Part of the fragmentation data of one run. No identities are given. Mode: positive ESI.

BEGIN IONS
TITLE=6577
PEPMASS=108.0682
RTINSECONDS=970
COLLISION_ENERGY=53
62.9998 100
72.0809 37
60.9068 28
86.9867 26
END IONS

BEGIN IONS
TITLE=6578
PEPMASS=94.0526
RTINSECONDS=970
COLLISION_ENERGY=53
52.0186 100
50.8434 89
60.2382 79
54.4436 77
END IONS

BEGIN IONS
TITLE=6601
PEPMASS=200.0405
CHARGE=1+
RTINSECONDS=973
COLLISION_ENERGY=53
200.0412 100
92.0026 47
160.6376 32
125.6098 29
126.3201 28
62.0993 27
59.9673 25
END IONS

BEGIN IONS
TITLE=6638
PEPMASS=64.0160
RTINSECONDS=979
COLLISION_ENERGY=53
64.0184 100
END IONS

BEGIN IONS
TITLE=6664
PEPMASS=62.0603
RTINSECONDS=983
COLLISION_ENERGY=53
62.0603 100
58.3456 5
56.2062 5
54.6124 5
51.0416 5
END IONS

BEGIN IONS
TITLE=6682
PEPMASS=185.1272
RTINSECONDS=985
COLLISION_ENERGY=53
75.0757 100
185.1274 27
64.0504 20
122.0845 13
138.1056 6
167.1037 5
77.0913 2
120.0951 2
167.1164 1
END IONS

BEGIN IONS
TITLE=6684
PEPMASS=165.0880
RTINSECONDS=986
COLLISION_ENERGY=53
118.0793 100
89.0680 31
100.0556 14
165.0890 14
60.0569 13
102.0712 11
88.0602 10
77.0913 9
87.0525 8
69.0451 5
124.0513 4
108.0561 4
81.0449 4
59.0683 3
95.0607 3
120.9439 2
59.0495 2
54.0345 2
73.0600 2
56.0673 2
END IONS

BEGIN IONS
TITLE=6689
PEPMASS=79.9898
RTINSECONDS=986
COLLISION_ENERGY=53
53.0711 100
58.3620 99
59.5071 96
52.0185 94
77.0134 94
60.2688 91
56.7294 83
END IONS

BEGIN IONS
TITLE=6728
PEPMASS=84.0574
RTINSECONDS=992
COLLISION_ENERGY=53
56.0499 100
END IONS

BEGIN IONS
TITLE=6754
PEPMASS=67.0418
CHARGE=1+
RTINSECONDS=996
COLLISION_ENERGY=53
53.7225 100
END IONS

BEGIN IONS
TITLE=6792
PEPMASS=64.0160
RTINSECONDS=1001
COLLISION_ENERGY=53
64.0184 100
61.2280 43
58.2985 42
54.5109 41
END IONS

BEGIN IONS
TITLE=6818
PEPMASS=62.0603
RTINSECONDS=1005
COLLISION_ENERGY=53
62.0603 100
56.3898 8
END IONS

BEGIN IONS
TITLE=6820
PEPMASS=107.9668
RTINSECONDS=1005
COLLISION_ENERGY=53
63.0000 100
67.0419 19
END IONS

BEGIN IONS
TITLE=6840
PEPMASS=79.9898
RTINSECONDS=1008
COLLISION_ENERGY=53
57.3649 100
73.2960 98
58.0859 95
62.4729 82
53.8795 77
END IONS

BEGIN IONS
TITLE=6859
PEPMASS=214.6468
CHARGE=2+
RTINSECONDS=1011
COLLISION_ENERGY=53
70.0652 100
84.0809 94
214.6477 79
228.1707 37
67.0544 36
294.2163 35
96.0808 34
58.0655 32
92.0005 30
206.1340 28
92.0059 27
357.2501 25
56.0499 25
147.6126 21
97.0884 18
90.0551 18
152.0713 17
198.6883 16
223.7640 15
59.0734 15
347.1454 15
174.6443 15
END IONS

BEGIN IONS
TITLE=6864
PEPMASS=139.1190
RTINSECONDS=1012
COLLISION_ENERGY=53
92.1102 100
121.0401 19
81.0452 18
92.0029 15
67.9643 13
END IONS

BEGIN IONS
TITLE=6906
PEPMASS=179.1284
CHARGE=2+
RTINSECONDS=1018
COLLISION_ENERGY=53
84.0810 100
70.0653 94
121.0650 36
58.0654 34
228.1717 33
229.1543 30
67.0545 30
179.1280 27
152.0708 22
96.0809 20
169.0979 17
59.0731 17
56.0500 15
60.0809 14
326.5032 14
138.0494 14
92.1104 13
131.6105 13
135.8285 12
338.3482 12
71.9591 11
195.0954 11
END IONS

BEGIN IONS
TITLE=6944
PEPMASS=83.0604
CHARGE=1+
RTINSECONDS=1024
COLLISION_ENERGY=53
83.0603 100
65.1286 31
END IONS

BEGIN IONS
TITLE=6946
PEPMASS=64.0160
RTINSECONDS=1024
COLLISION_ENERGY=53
64.0185 100
53.3942 46
57.3581 43
53.1798 43
54.0130 42
59.0018 42
58.7452 41
60.4458 39
61.1466 39
53.7173 38
51.0619 38
60.0936 38
62.3061 38
53.5995 37
62.3026 37
52.9973 37
53.1383 37
59.2422 36
62.3200 36
55.4593 36
51.0124 32
END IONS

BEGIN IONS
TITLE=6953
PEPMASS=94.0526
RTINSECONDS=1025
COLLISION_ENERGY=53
52.0189 100
67.0418 83
55.6846 74
63.2582 68
END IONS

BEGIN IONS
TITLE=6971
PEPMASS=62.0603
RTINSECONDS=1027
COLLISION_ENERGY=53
62.0603 100
52.7978 6
END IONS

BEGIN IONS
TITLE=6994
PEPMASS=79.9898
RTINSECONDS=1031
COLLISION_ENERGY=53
50.7214 100
END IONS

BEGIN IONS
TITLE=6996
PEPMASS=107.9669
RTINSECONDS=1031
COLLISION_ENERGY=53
62.9998 100
80.0263 27
92.0028 26
50.9216 24
51.9576 21
END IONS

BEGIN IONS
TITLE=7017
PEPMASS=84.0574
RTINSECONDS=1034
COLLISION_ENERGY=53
56.0499 100
51.9034 13
END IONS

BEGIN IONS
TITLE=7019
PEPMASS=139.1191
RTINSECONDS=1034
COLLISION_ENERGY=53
92.1104 100
121.0400 19
105.0015 13
56.0331 12
56.0498 11
END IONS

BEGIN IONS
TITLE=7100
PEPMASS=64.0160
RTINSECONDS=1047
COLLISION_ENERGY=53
64.0185 100
61.1944 70
55.8097 68
51.8565 63
END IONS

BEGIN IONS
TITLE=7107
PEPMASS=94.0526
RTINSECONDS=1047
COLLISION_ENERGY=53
92.0042 100
55.0518 84
91.9983 80
62.9312 80
88.1088 75
END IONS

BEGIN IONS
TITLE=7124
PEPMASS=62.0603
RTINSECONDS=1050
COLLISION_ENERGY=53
62.0603 100
56.1913 7
END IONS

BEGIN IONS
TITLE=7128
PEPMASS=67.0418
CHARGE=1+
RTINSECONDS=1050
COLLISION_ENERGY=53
67.0420 100
61.4844 57
50.5694 57
END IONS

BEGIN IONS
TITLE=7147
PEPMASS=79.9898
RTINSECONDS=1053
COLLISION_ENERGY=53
59.8159 100
55.0233 94
59.4508 87
END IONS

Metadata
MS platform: Thermo Q Exactive Orbitrap
Preparation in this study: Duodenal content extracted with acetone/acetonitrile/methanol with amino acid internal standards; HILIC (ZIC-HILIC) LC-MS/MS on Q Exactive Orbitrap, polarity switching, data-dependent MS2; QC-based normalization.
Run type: pooled QC
Sample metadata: sample source: Quality Control; treatment group: Quality Control; material: Duodenum; chromatography: HILIC; Merck SeQuant ZIC-HILIC (150 x 2.1 mm, 5 µm)
Project: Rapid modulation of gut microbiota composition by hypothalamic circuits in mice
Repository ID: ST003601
